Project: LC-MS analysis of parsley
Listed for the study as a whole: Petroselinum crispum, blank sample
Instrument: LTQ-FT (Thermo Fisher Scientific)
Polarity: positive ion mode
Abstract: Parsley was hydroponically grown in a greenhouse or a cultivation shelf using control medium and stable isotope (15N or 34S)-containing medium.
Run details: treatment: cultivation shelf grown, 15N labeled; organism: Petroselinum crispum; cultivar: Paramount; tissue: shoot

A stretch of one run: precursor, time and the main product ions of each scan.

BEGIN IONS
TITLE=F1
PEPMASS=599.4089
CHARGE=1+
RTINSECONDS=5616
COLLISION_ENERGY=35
209.2474 10
221.1507 44
233.0808 7
263.3057 7
281.2510 9
283.1020 7
297.2385 8
299.3071 15
367.3640 7
391.3196 12
419.3570 10
427.2658 12
507.4245 96
525.3943 11
539.3077 12
563.3370 17
580.7173 36
581.4857 100
END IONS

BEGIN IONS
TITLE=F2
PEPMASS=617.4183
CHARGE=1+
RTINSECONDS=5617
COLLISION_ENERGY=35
209.1429 7
221.2663 8
225.1064 6
247.2954 6
327.3072 10
377.4122 6
391.4006 6
430.9125 6
431.5219 10
525.4869 10
534.8457 6
553.2808 8
557.6074 8
559.4261 10
573.4595 6
581.4783 15
598.6583 30
599.4697 100
END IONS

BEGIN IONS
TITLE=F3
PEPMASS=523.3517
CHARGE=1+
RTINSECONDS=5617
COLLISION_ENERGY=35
185.0921 28
505.4128 100
END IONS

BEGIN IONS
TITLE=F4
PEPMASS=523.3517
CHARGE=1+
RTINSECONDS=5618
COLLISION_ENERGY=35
185.0277 49
505.4187 100
506.4376 82
END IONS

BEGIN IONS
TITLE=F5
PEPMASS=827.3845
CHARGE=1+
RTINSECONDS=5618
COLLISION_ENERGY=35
271.0422 100
677.3912 5
695.4114 52
END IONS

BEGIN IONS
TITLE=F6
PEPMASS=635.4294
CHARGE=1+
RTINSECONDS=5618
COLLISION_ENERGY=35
227.2425 9
409.4161 9
445.3365 7
448.9030 17
459.4924 8
463.4942 8
477.5480 8
501.3042 10
535.3882 8
561.3735 8
575.6580 11
579.2632 8
581.4166 8
584.6764 7
589.6696 14
599.5961 12
616.6932 90
617.5118 100
END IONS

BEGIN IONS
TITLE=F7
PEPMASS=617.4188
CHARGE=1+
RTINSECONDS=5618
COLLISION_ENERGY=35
221.2354 18
225.1395 11
233.1377 11
299.2185 10
308.2098 12
331.1703 10
365.4279 11
383.2994 13
391.3547 10
419.2855 11
431.3834 22
525.3472 10
559.5660 19
581.7985 18
582.5331 35
599.4468 100
600.4520 55
601.3516 17
END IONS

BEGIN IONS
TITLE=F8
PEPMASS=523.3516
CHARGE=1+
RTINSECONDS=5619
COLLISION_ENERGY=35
185.1098 29
505.3959 100
END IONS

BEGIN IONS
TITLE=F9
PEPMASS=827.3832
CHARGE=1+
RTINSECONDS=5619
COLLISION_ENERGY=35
271.0731 100
313.2102 4
677.4302 8
695.3325 64
END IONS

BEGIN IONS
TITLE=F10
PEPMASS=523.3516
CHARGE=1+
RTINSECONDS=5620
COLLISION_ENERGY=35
185.0157 43
505.4383 100
506.4579 49
END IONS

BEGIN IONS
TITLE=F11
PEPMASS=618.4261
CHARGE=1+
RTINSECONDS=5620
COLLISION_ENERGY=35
209.0789 10
221.1229 11
225.1553 17
233.1208 11
247.2117 8
255.1278 12
308.2153 9
431.3414 27
432.5072 8
443.2601 9
499.5225 11
525.4675 10
559.5344 16
581.6027 10
582.5484 42
599.4494 100
600.4955 59
601.4212 10
END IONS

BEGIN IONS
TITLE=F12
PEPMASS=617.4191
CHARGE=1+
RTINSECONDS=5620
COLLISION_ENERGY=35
225.1201 5
275.2220 6
327.2546 7
391.2287 7
393.1622 6
427.2318 7
431.4707 27
443.4309 6
523.6411 6
525.5345 8
543.4756 5
556.1847 5
559.5991 11
570.7985 7
575.3659 5
581.5765 11
598.3814 21
599.4805 100
END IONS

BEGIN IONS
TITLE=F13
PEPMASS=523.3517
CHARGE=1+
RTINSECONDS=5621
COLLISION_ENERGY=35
185.0351 32
505.4213 100
END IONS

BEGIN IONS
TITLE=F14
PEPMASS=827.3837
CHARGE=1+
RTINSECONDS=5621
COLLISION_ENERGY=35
271.0437 100
677.3969 5
695.3375 61
END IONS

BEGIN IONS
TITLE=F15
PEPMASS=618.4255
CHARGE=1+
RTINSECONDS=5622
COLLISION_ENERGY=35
221.1724 16
223.2048 10
225.1736 16
233.1843 10
237.2224 7
255.2409 9
383.2922 7
391.3387 9
414.4219 18
431.4580 26
499.3317 7
525.4025 11
559.5504 7
567.4870 8
581.5692 15
582.4431 39
599.5529 100
600.5921 54
END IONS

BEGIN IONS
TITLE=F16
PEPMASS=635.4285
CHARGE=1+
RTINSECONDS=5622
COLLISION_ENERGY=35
339.3342 8
377.3055 8
378.3016 9
423.1466 7
447.2855 8
535.3653 7
537.4015 7
552.4263 9
560.6237 8
573.4343 13
575.5246 10
576.5543 9
598.5118 7
599.3766 12
602.5722 8
616.4816 42
617.4608 100
618.5736 17
END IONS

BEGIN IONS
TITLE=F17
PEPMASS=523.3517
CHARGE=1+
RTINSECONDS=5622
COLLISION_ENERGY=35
185.0201 41
505.4467 100
506.4711 61
END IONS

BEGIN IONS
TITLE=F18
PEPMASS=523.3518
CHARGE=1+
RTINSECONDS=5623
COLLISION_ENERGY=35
185.0656 30
505.4319 100
END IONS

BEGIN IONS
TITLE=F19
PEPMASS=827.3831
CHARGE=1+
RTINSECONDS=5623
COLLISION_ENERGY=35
271.0433 100
677.3408 5
695.3164 61
END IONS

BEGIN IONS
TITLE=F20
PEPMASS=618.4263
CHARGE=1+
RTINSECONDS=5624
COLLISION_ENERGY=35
209.1840 10
221.1276 14
225.0585 15
233.1739 9
255.1194 10
263.1935 10
299.2985 9
308.2984 10
365.2686 10
383.3124 12
414.4034 12
431.3278 21
490.4371 14
559.5473 9
581.5566 17
582.4552 39
599.5411 100
600.5159 43
END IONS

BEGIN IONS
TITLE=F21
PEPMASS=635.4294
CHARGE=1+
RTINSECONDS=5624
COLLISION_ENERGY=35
304.2457 13
309.3730 22
353.4044 10
361.0412 11
381.2225 15
406.8160 11
447.4014 12
561.5453 12
574.5874 13
575.6213 19
591.5122 10
598.4828 18
599.2651 23
605.5272 11
616.0092 25
616.6339 61
617.4034 100
618.4674 32
END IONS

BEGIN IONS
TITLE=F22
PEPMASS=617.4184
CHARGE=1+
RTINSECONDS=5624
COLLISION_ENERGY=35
181.1381 5
225.1965 8
327.3949 7
354.8175 7
377.2493 6
389.2271 9
391.2948 6
431.3768 22
443.4304 6
499.4153 6
525.4919 11
541.4365 7
557.3325 7
559.5840 13
571.1328 13
581.6031 21
598.7902 59
599.5894 100
END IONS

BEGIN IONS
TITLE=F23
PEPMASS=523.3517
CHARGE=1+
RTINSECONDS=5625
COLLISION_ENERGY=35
185.0985 27
505.4196 100
END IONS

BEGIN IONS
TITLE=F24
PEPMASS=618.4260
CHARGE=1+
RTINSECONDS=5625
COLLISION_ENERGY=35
207.1582 8
209.2259 10
221.0939 22
224.9938 11
233.2561 9
287.2837 8
299.3020 10
308.1701 9
383.3644 8
414.5099 9
431.3409 20
490.2780 11
525.5550 13
559.4241 11
581.5144 15
582.4553 51
599.5151 100
600.5157 50
END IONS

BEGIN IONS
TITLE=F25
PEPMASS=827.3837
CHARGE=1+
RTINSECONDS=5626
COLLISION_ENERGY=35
271.0673 100
313.1868 4
677.4467 5
695.3726 61
END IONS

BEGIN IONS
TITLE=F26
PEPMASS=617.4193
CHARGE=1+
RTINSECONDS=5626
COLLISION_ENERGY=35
207.1174 5
221.1361 6
233.1759 6
273.1661 5
299.2349 5
373.2486 7
377.3174 5
391.4379 7
399.2333 5
431.4474 22
525.4949 7
557.4865 8
559.5646 14
571.1166 7
580.9568 5
581.7088 7
598.5878 24
599.5068 100
END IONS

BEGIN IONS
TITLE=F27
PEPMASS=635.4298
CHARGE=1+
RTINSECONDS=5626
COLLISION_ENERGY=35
309.1366 11
380.7322 15
388.3112 9
391.4512 10
407.2750 10
448.1998 7
481.5228 8
537.5053 9
555.2244 7
575.5507 15
576.7792 7
577.5556 7
591.1241 18
598.8438 9
599.5203 24
616.3959 57
617.4396 100
618.3646 22
END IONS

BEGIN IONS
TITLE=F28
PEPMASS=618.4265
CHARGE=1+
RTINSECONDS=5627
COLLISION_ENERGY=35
209.2125 15
221.2221 20
225.2228 14
233.0162 21
237.1920 12
255.2808 17
261.1118 10
263.2564 11
383.3412 16
414.3857 17
431.3641 20
490.2643 21
508.2595 11
567.5855 11
581.6236 22
582.5587 69
599.4918 100
600.4084 57
END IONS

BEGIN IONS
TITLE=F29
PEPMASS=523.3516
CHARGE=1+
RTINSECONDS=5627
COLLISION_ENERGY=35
185.0592 33
504.8591 8
505.4884 100
END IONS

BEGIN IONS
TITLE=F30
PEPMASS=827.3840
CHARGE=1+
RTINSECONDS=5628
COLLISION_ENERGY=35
271.0769 100
677.3973 5
695.3500 61
END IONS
